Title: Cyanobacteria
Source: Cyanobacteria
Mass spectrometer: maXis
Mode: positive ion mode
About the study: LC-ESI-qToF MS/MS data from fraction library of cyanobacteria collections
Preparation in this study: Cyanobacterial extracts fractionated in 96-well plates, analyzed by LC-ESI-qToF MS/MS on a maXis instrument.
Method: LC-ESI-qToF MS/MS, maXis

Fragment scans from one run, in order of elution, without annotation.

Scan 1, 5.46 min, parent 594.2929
         质荷比         相对强度
=========================
     110.065        0.712
     127.070        0.651
     146.098        0.621
     252.108        0.637
     270.320        0.637
     287.158        0.818
     291.049        0.621
     374.105        0.849
     452.215        1.000
     486.835        0.788
     506.285        0.637
     510.301        0.651
     527.043        0.621
     532.126        0.621

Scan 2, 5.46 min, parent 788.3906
         质荷比         相对强度
=========================
     394.219        0.478
     461.815        0.426
     469.235        0.860
     503.280        0.435
     524.296        0.470
     530.317        0.539
     578.293        0.948
     579.288        0.652
     713.403        0.826
     714.385        0.591
     731.377        0.513
     744.396        0.739
     745.406        1.000
     760.410        0.478

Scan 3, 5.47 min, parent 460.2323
         质荷比         相对强度
=========================
     137.068        0.718
     207.102        0.674
     208.908        0.620
     220.173        0.620
     265.165        0.598
     270.166        0.620
     295.685        0.674
     312.667        0.631
     352.222        0.696
     420.272        0.696
     431.221        0.598
     444.257        0.642
     457.134        1.000
     457.331        0.652

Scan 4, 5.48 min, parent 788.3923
         质荷比         相对强度
=========================
     403.200        0.362
     455.253        0.774
     570.308        0.423
     578.294        0.595
     579.294        0.394
     622.319        0.420
     685.391        0.423
     713.390        0.559
     744.390        1.000
     745.398        0.609
     746.402        0.355

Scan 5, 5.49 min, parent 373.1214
         质荷比         相对强度
=========================
     149.129        0.032
     164.156        0.031
     196.133        0.031
     274.189        0.052
     277.235        0.034
     293.209        1.000
     294.211        0.229
     295.179        0.031
     301.041        0.031
     309.172        0.051
     313.179        0.062
     320.186        0.031
     358.210        0.039
     371.212        0.044

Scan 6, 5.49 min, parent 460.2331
         质荷比         相对强度
=========================
     142.083        0.655
     158.126        0.678
     161.103        0.736
     167.109        0.839
     168.096        0.620
     175.111        0.988
     189.090        0.666
     249.140        0.620
     315.200        0.977
     336.218        0.965
     377.269        0.908
     379.126        1.000
     417.345        0.632
     421.283        0.632

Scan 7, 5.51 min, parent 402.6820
         质荷比         相对强度
=========================
     105.074        0.422
     134.095        0.452
     159.120        0.542
     255.131        0.399
     257.194        0.767
     273.062        0.369
     303.228        0.434
     321.236        0.399
     339.107        0.369
     351.175        0.500
     357.132        0.399
     365.187        0.375
     376.153        0.416
     394.166        1.000

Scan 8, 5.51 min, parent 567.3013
         质荷比         相对强度
=========================
     109.052        0.271
     143.116        0.271
     158.966        0.318
     188.101        0.297
     217.147        0.375
     270.180        0.615
     280.176        0.297
     315.195        0.276
     334.215        0.833
     435.298        1.000
     436.294        0.354
     438.137        0.302
     455.220        0.302
     473.309        0.432

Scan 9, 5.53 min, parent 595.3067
         质荷比         相对强度
=========================
     195.098        0.639
     200.142        0.778
     244.133        0.805
     275.049        0.889
     300.941        0.708
     334.127        0.694
     337.139        1.000
     355.220        0.805
     368.168        0.986
     402.694        0.833
     405.233        0.708
     426.247        0.694
     457.454        0.778
     481.258        0.861

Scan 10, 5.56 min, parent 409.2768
         质荷比         相对强度
=========================
     157.102        0.342
     183.021        0.335
     199.141        0.361
     234.945        0.342
     253.073        0.449
     298.093        0.335
     327.186        0.386
     331.165        0.380
     333.164        0.329
     339.247        0.487
     404.697        0.405
     407.183        0.449
     407.234        0.456
     407.274        1.000

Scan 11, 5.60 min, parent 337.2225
         质荷比         相对强度
=========================
     123.040        0.167
     135.077        0.438
     193.123        0.145
     194.125        0.189
     206.126        1.000
     207.131        0.574
     217.195        0.202
     218.196        0.253
     235.130        0.385
     235.202        0.275
     277.142        0.159
     294.248        0.232
     335.184        0.273
     335.217        0.430

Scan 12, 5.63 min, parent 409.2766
         质荷比         相对强度
=========================
     171.009        0.209
     183.112        0.224
     192.107        0.228
     253.218        0.240
     292.919        0.213
     317.184        0.217
     327.189        0.213
     332.173        0.220
     333.202        0.354
     335.216        0.201
     361.237        0.205
     366.190        0.240
     388.318        0.205
     407.275        1.000

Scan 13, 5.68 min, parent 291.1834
         质荷比         相对强度
=========================
     121.100        0.308
     128.106        0.228
     140.106        0.460
     149.023        0.559
     149.133        0.247
     160.135        1.000
     188.093        0.224
     251.200        0.369
     273.219        0.940
     275.202        0.373
     289.184        0.293
     289.257        0.354

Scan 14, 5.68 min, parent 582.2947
         质荷比         相对强度
=========================
     196.135        0.183
     223.124        0.107
     234.141        0.111
     249.120        0.288
     263.134        0.168
     267.133        0.189
     291.193        0.207
     292.195        0.137
     317.206        0.150
     349.172        1.000
     369.178        0.474
     387.184        0.501
     462.269        0.244
     469.229        0.109

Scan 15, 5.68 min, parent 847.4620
         质荷比         相对强度
=========================
     197.129        0.075
     219.093        0.068
     264.097        0.068
     369.213        0.066
     475.247        0.066
     529.381        0.055
     553.301        0.064
     582.314        1.000
     583.318        0.328
     592.242        0.056
     698.481        0.057
     738.453        0.064
     752.452        0.089
     829.490        0.068

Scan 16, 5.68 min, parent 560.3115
         质荷比         相对强度
=========================
     132.101        0.080
     172.130        0.085
     186.147        0.295
     196.134        0.134
     214.146        0.296
     215.145        0.070
     216.148        0.091
     291.195        1.000
     292.199        0.169
     293.208        0.098
     331.227        0.083
     433.280        0.086
     532.340        0.109
     558.265        0.087

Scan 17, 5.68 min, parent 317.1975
         质荷比         相对强度
=========================
     136.119        0.178
     163.978        0.223
     196.984        0.164
     231.135        0.167
     248.155        0.164
     251.205        0.208
     253.130        0.193
     273.186        0.175
     275.115        0.178
     299.141        0.175
     303.158        0.212
     315.107        0.171
     315.193        0.465
     315.226        1.000

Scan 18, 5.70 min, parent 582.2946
         质荷比         相对强度
=========================
     196.132        0.203
     249.123        0.441
     250.122        0.221
     269.128        0.120
     317.211        0.125
     349.175        1.000
     350.176        0.300
     369.180        0.674
     370.175        0.127
     383.200        0.095
     387.190        0.189
     462.255        0.203
     469.232        0.324
     510.253        0.102

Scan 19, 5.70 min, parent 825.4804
         质荷比         相对强度
=========================
     135.077        0.211
     164.107        0.921
     168.102        0.858
     186.111        0.445
     192.101        0.776
     220.096        0.249
     224.162        0.243
     242.137        0.223
     249.121        0.207
     288.153        0.167
     295.201        0.885
     400.219        0.214
     418.232        1.000
     419.240        0.238

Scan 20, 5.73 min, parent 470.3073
         质荷比         相对强度
=========================
     125.061        0.149
     153.128        0.147
     192.115        0.134
     200.130        0.152
     248.140        0.139
     253.055        0.136
     320.154        0.149
     385.231        0.178
     387.247        1.000
     388.255        0.278
     403.250        0.209
     432.233        0.223
     452.309        0.207
     467.177        0.207

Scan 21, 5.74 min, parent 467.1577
         质荷比         相对强度
=========================
      95.090        0.122
     162.051        0.127
     171.144        0.132
     207.102        0.135
     235.076        0.132
     235.125        0.127
     245.149        0.130
     275.204        0.132
     295.179        0.127
     346.743        0.130
     351.175        0.135
     387.250        1.000
     388.260        0.278
     465.152        0.124

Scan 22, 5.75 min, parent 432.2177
         质荷比         相对强度
=========================
     123.086        0.800
     159.123        0.830
     174.099        0.938
     238.051        1.000
     264.097        0.815
     275.122        0.846
     314.153        0.923
     319.684        0.907
     322.208        0.815
     331.194        0.830
     347.140        0.846
     347.210        0.907
     348.186        0.923
     356.692        0.861

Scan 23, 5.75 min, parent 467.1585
         质荷比         相对强度
=========================
     150.133        0.204
     157.099        0.260
     169.111        0.281
     180.108        0.217
     237.134        0.204
     242.122        0.208
     250.146        0.204
     321.655        0.208
     368.196        0.208
     385.228        0.387
     387.251        1.000
     388.257        0.336
     389.279        0.213
     400.252        0.213

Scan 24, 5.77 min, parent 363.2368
         质荷比         相对强度
=========================
     158.960        0.098
     171.144        0.073
     185.080        0.060
     189.164        0.092
     201.131        0.101
     229.107        0.076
     235.131        0.085
     243.095        0.081
     285.699        0.065
     305.863        0.062
     319.194        0.064
     322.169        0.073
     330.204        0.068
     361.234        1.000

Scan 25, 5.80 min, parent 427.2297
         质荷比         相对强度
=========================
     121.099        0.114
     149.102        0.092
     151.081        0.119
     165.096        0.087
     168.101        0.086
     175.150        0.086
     213.158        0.116
     307.203        0.146
     367.225        1.000
     368.230        0.528
     406.729        0.134
     407.709        0.096
     424.248        0.334
     425.252        0.234

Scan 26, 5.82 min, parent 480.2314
         质荷比         相对强度
=========================
     151.112        0.128
     192.137        0.132
     210.150        0.274
     211.150        0.099
     374.236        0.114
     410.207        1.000
     411.214        0.174
     412.203        0.446
     426.301        0.138
     427.327        0.083
     444.312        0.184
     445.309        0.107
     462.279        0.184
     464.277        0.131

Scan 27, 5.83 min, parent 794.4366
         质荷比         相对强度
=========================
     180.100        0.274
     221.048        0.253
     315.227        0.316
     399.441        0.245
     409.234        0.460
     410.240        0.405
     451.342        0.245
     502.269        1.000
     504.253        0.359
     625.355        0.308
     643.396        0.266
     722.409        0.502
     723.416        0.375
     792.437        0.245

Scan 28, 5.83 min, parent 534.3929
         质荷比         相对强度
=========================
     181.047        0.518
     192.099        0.568
     268.097        0.580
     272.048        0.531
     299.186        0.518
     362.196        1.000
     387.182        0.593
     400.938        0.506
     401.161        0.494
     451.997        0.518
     473.743        0.518
     493.241        0.555
     531.320        0.543
     532.362        0.494

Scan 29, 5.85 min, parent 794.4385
         质荷比         相对强度
=========================
     231.102        0.108
     404.288        0.108
     446.263        0.120
     480.246        0.147
     483.245        0.145
     502.275        0.293
     503.270        0.166
     543.321        0.176
     625.357        0.214
     695.406        0.126
     722.407        1.000
     723.416        0.253
     724.415        0.168
     791.430        0.131

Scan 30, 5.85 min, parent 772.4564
         质荷比         相对强度
=========================
     170.117        0.367
     180.102        0.683
     198.113        0.927
     234.150        0.449
     311.198        1.000
     334.198        0.342
     352.222        0.410
     353.216        0.367
     449.274        0.598
     502.269        0.538
     503.269        0.419
     504.268        0.594
     631.410        0.431
     659.399        0.359
